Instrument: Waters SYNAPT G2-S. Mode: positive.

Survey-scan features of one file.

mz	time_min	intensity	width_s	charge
277.101	4.27	3.4e2	57	-
338.158	4.34	3.7e2	14	-
375.209	4.34	3.6e2	19	-
185.061	4.34	3.6e2	61	-
368.420	4.34	3.0e2	38	-
149.026	4.37	5.7e2	9	-
346.200	4.37	3.5e2	49	-
163.073	4.37	3.4e2	13	-
706.125	4.39	3.5e2	21	-
482.399	4.39	2.9e2	15	-
399.247	4.39	2.9e2	7	-
500.476	4.42	3.3e2	57	-
350.194	4.42	2.9e2	65	-
570.449	4.44	3.4e2	33	-
229.048	4.44	2.9e2	7	-
415.032	4.44	2.9e2	6	-
658.500	4.47	2.9e2	33	-
129.101	4.51	4.1e2	13	-
303.063	4.51	3.0e2	24	-
782.141	4.52	4.1e2	60	-
422.465	4.56	5.7e2	25	-
556.434	4.56	3.5e2	24	-
637.377	4.56	3.4e2	17	-
457.153	4.60	3.4e2	24	-
240.229	4.60	3.1e2	17	-
547.353	4.60	3.0e2	50	-
164.994	4.60	2.9e2	10	-
613.379	4.62	3.4e2	16	-
228.101	4.62	2.9e2	29	-
418.238	4.64	3.9e2	28	-
353.212	4.64	3.2e2	17	-
781.140	4.66	5.6e2	48	-
707.117	4.67	4.4e2	9	-
705.125	4.67	4.3e2	9	-
429.084	4.67	3.8e2	21	-
782.133	4.67	3.4e2	24	-
266.998	4.67	3.1e2	10	-
341.014	4.69	4.5e2	11	-
332.188	4.69	3.7e2	6	-
266.115	4.69	3.5e2	7	-
321.127	4.69	3.4e2	16	-
154.084	4.71	5.2e2	17	-
615.386	4.71	4.8e2	11	-
445.287	4.72	3.8e2	18	-
621.390	4.72	3.6e2	11	-
591.379	4.72	3.0e2	13	-
802.232	4.74	5.2e2	9	-
304.053	4.74	3.7e2	12	-
600.459	4.74	2.8e2	15	-
286.306	4.76	2.8e2	11	-
332.298	4.78	3.9e2	14	-
311.165	4.78	3.5e2	24	-
277.100	4.81	3.6e2	7	-
440.167	4.83	3.4e2	5	-
308.184	4.83	3.0e2	25	-
512.407	4.84	4.1e2	10	-
181.168	4.87	3.6e2	24	-
472.443	4.87	3.3e2	15	-
506.270	4.87	3.1e2	23	-
186.055	4.87	3.0e2	9	-
613.176	4.91	3.9e2	12	-
180.100	4.91	3.5e2	24	-
571.592	4.91	3.3e2	21	-
445.286	4.91	3.1e2	36	-
506.208	4.92	3.0e2	14	-
360.123	4.92	2.8e2	9	-
335.338	4.94	3.2e2	7	-
468.383	4.94	3.1e2	18	-
536.160	4.96	4.2e2	22	-
302.103	4.98	3.7e2	8	-
311.166	4.99	4.5e2	7	-
612.178	4.99	4.3e2	16	-
688.193	5.01	5.7e2	18	-
780.144	5.01	5.6e2	14	-
702.530	5.01	3.1e2	10	-
270.021	5.01	3.0e2	10	-
261.129	5.01	3.0e2	10	-
304.058	5.03	3.4e2	14	-
335.334	5.04	3.0e2	7	-
429.085	5.08	2.9e2	14	-
432.177	5.10	4.0e2	9	-
688.186	5.10	3.9e2	8	-
389.388	5.11	3.6e2	10	-
571.591	5.14	3.2e2	32	-
415.149	5.16	4.6e2	8	-
432.172	5.16	4.2e2	18	-
276.104	5.16	4.0e2	49	-
360.082	5.18	3.4e2	27	-
837.220	5.19	4.8e2	11	1
164.969	5.19	4.3e2	20	-
403.096	5.19	3.8e2	25	-
470.127	5.19	3.1e2	21	-
549.257	5.19	2.9e2	59	-
404.206	5.19	2.8e2	4	-
387.117	5.19	2.8e2	12	-
284.991	5.21	4.2e2	15	-
409.176	5.21	4.0e2	25	-
303.061	5.21	3.5e2	25	-
418.231	5.21	3.0e2	7	-
353.212	5.21	2.9e2	7	-
332.059	5.21	2.9e2	17	-
270.019	5.23	3.6e2	5	-
440.170	5.23	3.5e2	18	-
528.189	5.23	3.2e2	27	-
423.157	5.23	3.0e2	17	-
208.094	5.24	3.3e2	16	-
180.967	5.24	3.2e2	19	-
261.126	5.26	5.3e2	9	-
300.211	5.26	3.5e2	25	-
387.123	5.26	3.5e2	16	-
305.151	5.26	3.0e2	28	-
533.335	5.28	5.3e2	14	-
337.135	5.28	3.3e2	16	-
363.367	5.30	3.9e2	13	-
283.087	5.30	3.4e2	17	-
254.047	5.30	3.2e2	34	-
217.098	5.30	2.9e2	11	-
565.229	5.30	2.9e2	20	-
352.121	5.31	5.7e2	23	-
132.100	5.31	4.4e2	27	-
166.083	5.31	3.5e2	18	-
533.342	5.31	3.3e2	11	-
577.363	5.31	3.2e2	58	-
385.286	5.31	3.0e2	16	-
304.079	5.31	2.9e2	5	-
500.474	5.33	3.9e2	13	-
374.334	5.33	3.1e2	10	-
312.358	5.33	3.1e2	28	-
522.588	5.35	4.6e2	72	-
183.191	5.35	3.2e2	27	-
408.172	5.35	3.0e2	18	-
318.071	5.35	2.9e2	26	-
542.557	5.36	4.4e2	39	-
344.108	5.36	4.0e2	17	-
229.049	5.36	3.8e2	8	-
294.071	5.36	3.8e2	21	-
502.489	5.36	3.4e2	32	-
240.229	5.36	3.4e2	14	-
346.197	5.36	3.3e2	9	-
401.130	5.36	3.2e2	11	-
501.190	5.36	3.0e2	15	-
377.095	5.36	2.9e2	11	-
278.101	5.38	4.7e2	8	-
460.471	5.41	5.0e2	45	-
373.137	5.41	3.5e2	43	-
663.446	5.41	3.2e2	11	-
489.311	5.41	3.1e2	8	-
443.326	5.44	3.5e2	13	-
357.093	5.44	2.9e2	21	-
368.418	5.44	2.9e2	24	-
344.112	5.46	5.2e2	7	-
336.149	5.46	2.9e2	10	-
311.166	5.48	4.0e2	30	-
526.425	5.48	3.4e2	28	-
247.162	5.48	3.3e2	35	-
350.194	5.50	3.6e2	23	-
707.118	5.50	3.1e2	20	-
242.282	5.50	2.9e2	11	-
537.158	5.51	3.5e2	8	-
295.171	5.53	4.1e2	69	-
230.136	5.53	3.5e2	20	-
327.378	5.53	2.9e2	32	-
346.342	5.55	3.4e2	15	-
194.152	5.56	4.8e2	8	-
399.301	5.56	3.1e2	26	-
355.063	5.58	5.3e2	42	-
422.189	5.58	3.9e2	6	-
705.120	5.60	5.8e2	33	-
615.393	5.62	3.8e2	41	-
391.204	5.62	3.7e2	13	-
393.246	5.62	3.2e2	9	-
217.102	5.65	5.8e2	33	-
500.475	5.68	4.4e2	12	-
261.128	5.68	3.9e2	29	-
528.511	5.68	3.4e2	17	-
432.174	5.70	5.4e2	8	-
429.311	5.70	3.5e2	8	-
322.163	5.70	3.3e2	27	-
527.275	5.70	3.2e2	47	-
837.234	5.71	4.3e2	8	-
164.993	5.71	4.1e2	20	-
163.073	5.71	3.2e2	43	-
418.236	5.71	3.0e2	28	-
333.053	5.71	3.0e2	16	-
253.224	5.71	2.9e2	17	-
780.142	5.73	5.6e2	44	-
781.140	5.73	5.3e2	22	-
361.066	5.73	2.9e2	7	-
344.109	5.75	5.6e2	29	-
172.092	5.75	3.8e2	28	-
506.207	5.75	3.5e2	44	-
413.260	5.75	3.4e2	84	-
417.161	5.75	3.1e2	63	-
443.328	5.75	2.9e2	22	-
598.313	5.76	5.1e2	6	-
224.088	5.76	4.8e2	21	-
408.172	5.76	3.8e2	10	-
403.145	5.76	3.8e2	10	-
208.094	5.76	3.8e2	27	-
802.237	5.76	3.7e2	20	-
128.952	5.76	3.5e2	35	-
349.324	5.76	3.1e2	43	-
429.082	5.78	3.2e2	42	-
294.070	5.80	4.8e2	25	-
290.071	5.80	4.2e2	27	-
228.103	5.80	3.2e2	6	-
688.200	5.80	3.2e2	21	-
528.191	5.80	3.2e2	16	-
278.097	5.82	6.0e2	20	-
272.091	5.82	4.7e2	14	-
155.068	5.82	4.0e2	18	-
377.090	5.82	4.0e2	10	-
488.502	5.82	3.8e2	32	-
291.082	5.82	3.5e2	20	-
350.194	5.83	3.1e2	19	-
247.166	5.83	3.0e2	7	-
253.114	5.83	3.0e2	21	-
305.040	5.85	5.5e2	12	-
422.187	5.85	4.7e2	19	-
305.152	5.85	3.5e2	23	-
185.059	5.85	3.5e2	10	-
400.134	5.85	3.3e2	34	-
669.342	5.85	3.1e2	5	-
837.222	5.87	4.6e2	31	1
332.108	5.87	4.0e2	40	-
276.101	5.87	4.0e2	18	-
556.432	5.87	3.5e2	80	-
360.120	5.88	5.6e2	21	-
316.082	5.88	4.1e2	30	-
424.194	5.88	3.9e2	37	-
286.068	5.88	3.7e2	35	-
345.092	5.88	3.2e2	30	-
526.421	5.88	3.0e2	29	-
300.213	5.88	3.0e2	41	-
799.243	5.90	5.9e2	8	-
258.275	5.90	5.5e2	16	-
403.093	5.90	4.4e2	17	-
533.340	5.90	3.1e2	18	-
303.083	5.90	2.9e2	24	-
763.207	5.92	4.2e2	37	-
283.084	5.92	3.8e2	33	-
319.131	5.92	3.7e2	9	-
391.203	5.92	3.3e2	7	-
306.301	5.92	3.2e2	32	-
762.218	5.96	4.6e2	9	-
387.119	5.98	3.6e2	35	-
124.963	5.98	3.0e2	29	-
612.167	6.02	5.8e2	5	-
429.082	6.02	3.6e2	21	-
544.164	6.02	3.5e2	73	-
836.218	6.03	5.8e2	4	-
779.143	6.05	5.3e2	21	-
261.125	6.08	2.9e2	9	-
240.229	6.10	3.9e2	33	-
570.448	6.10	3.0e2	26	-
408.356	6.14	3.0e2	11	-
538.153	6.14	3.0e2	15	-
837.216	6.15	4.0e2	7	-
363.366	6.15	3.1e2	22	-
580.287	6.15	3.0e2	15	-
269.298	6.19	5.1e2	15	-
435.173	6.19	3.6e2	6	-
186.055	6.22	4.0e2	14	-
324.144	6.22	3.6e2	12	-
225.141	6.22	3.3e2	12	-
286.066	6.22	3.0e2	23	-
304.082	6.23	2.9e2	13	-
763.204	6.28	4.9e2	27	-
538.155	6.28	3.7e2	16	-
224.089	6.30	4.8e2	24	-
332.302	6.32	3.8e2	23	-
371.118	6.32	3.3e2	17	-
228.101	6.32	3.3e2	17	-
517.163	6.32	3.1e2	10	-
324.141	6.34	5.3e2	8	-
162.109	6.34	3.9e2	13	-
387.115	6.34	3.0e2	6	-
187.141	6.34	2.9e2	36	-
280.113	6.34	2.8e2	17	-
283.087	6.35	3.9e2	15	-
240.228	6.39	3.1e2	34	-
599.224	6.40	3.8e2	12	-
429.309	6.42	3.5e2	21	-
689.189	6.42	2.8e2	17	-
460.470	6.44	4.6e2	19	-
312.357	6.44	3.4e2	17	-
394.433	6.46	3.2e2	9	-
615.393	6.46	2.8e2	18	-
598.309	6.48	5.1e2	26	-
420.237	6.48	4.7e2	8	-
373.064	6.48	3.6e2	22	-
190.105	6.48	3.5e2	28	-
472.443	6.48	3.0e2	62	-
516.537	6.50	4.5e2	19	-
401.130	6.50	4.1e2	12	-
337.136	6.50	4.1e2	30	-
335.336	6.50	3.7e2	25	-
346.199	6.50	3.6e2	9	-
311.165	6.52	4.1e2	62	-
371.117	6.52	4.0e2	15	-
186.071	6.52	3.9e2	28	-
468.382	6.52	3.9e2	45	-
316.082	6.52	3.5e2	18	-
378.189	6.52	3.0e2	9	-
328.152	6.52	2.8e2	37	-
429.082	6.54	4.4e2	19	1
385.287	6.54	3.2e2	12	-
199.178	6.55	5.0e2	7	-
247.162	6.55	3.9e2	33	-
417.100	6.55	3.2e2	10	-
577.359	6.55	2.9e2	33	-
401.210	6.57	5.4e2	43	-
339.223	6.57	4.5e2	26	-
424.194	6.57	4.3e2	47	-
502.488	6.57	3.3e2	41	-
269.019	6.57	3.0e2	9	-
470.129	6.59	3.5e2	13	-
792.658	6.59	3.0e2	62	-
316.079	6.60	4.7e2	19	-
286.068	6.60	4.4e2	32	-
275.088	6.60	3.6e2	18	-
253.041	6.60	3.4e2	14	-
431.154	6.60	3.1e2	15	-
507.273	6.60	2.9e2	6	-
376.352	6.62	4.8e2	8	-
322.163	6.62	4.4e2	34	-
295.170	6.62	4.3e2	20	-
350.195	6.62	4.1e2	19	-
133.062	6.62	3.7e2	7	-
170.127	6.64	5.2e2	15	-
272.090	6.64	4.6e2	29	-
345.093	6.64	4.6e2	10	-
418.236	6.64	3.9e2	26	-
408.358	6.64	3.4e2	4	-
570.446	6.66	4.1e2	11	-
395.190	6.66	3.9e2	16	-
230.136	6.66	3.8e2	22	-
390.162	6.66	3.5e2	15	-
391.202	6.66	3.4e2	9	-
253.114	6.67	4.2e2	15	-
387.090	6.67	4.0e2	15	-
333.052	6.67	4.0e2	17	-
598.305	6.67	3.4e2	9	-
122.080	6.67	2.9e2	12	-
665.572	6.69	4.8e2	22	-
801.235	6.69	4.8e2	26	1
361.126	6.69	3.4e2	46	-
429.234	6.69	3.3e2	21	-
488.502	6.69	2.9e2	20	-
269.301	6.71	4.9e2	17	-
389.391	6.71	4.2e2	12	-
506.207	6.71	3.4e2	61	-
387.094	6.71	2.9e2	21	-
377.094	6.72	5.3e2	16	-
329.104	6.72	3.5e2	11	-
688.178	6.72	3.3e2	7	-
559.234	6.72	3.2e2	10	-
779.130	6.72	3.1e2	7	-
706.119	6.72	3.1e2	18	-
570.450	6.72	2.9e2	60	-
303.061	6.75	5.5e2	25	-
669.344	6.75	5.3e2	33	-
332.108	6.75	5.1e2	19	-
228.102	6.75	3.7e2	31	-
261.126	6.75	3.6e2	10	-
417.104	6.75	3.4e2	25	-
374.336	6.75	3.2e2	23	-
413.258	6.75	3.0e2	64	-
300.212	6.77	4.2e2	27	-
210.050	6.77	2.8e2	10	-
341.012	6.79	4.1e2	42	-
366.406	6.79	3.8e2	17	-
417.162	6.79	3.7e2	25	-
258.075	6.79	3.4e2	34	-
129.101	6.79	3.1e2	27	-
400.135	6.80	4.8e2	22	-
160.899	6.80	4.4e2	19	-
329.098	6.80	4.4e2	16	-
303.083	6.80	4.3e2	24	-
336.148	6.80	3.8e2	10	-
209.168	6.80	3.6e2	8	-
620.291	6.80	3.4e2	18	-
326.223	6.80	3.4e2	29	-
600.458	6.80	3.1e2	36	-
377.090	6.82	4.8e2	50	-
836.212	6.82	4.6e2	11	-
209.151	6.82	4.6e2	20	-
163.073	6.82	3.8e2	15	-
232.063	6.82	2.9e2	18	-
517.360	6.82	2.9e2	16	-
261.073	6.84	5.8e2	42	-
226.177	6.84	5.8e2	52	-
402.405	6.84	4.7e2	6	-
290.069	6.84	4.6e2	22	-
365.101	6.84	4.6e2	39	-
360.333	6.84	4.4e2	11	-
488.197	6.84	3.9e2	21	-
500.474	6.84	3.3e2	23	-
415.165	6.84	3.1e2	9	-
318.093	6.84	2.8e2	13	-
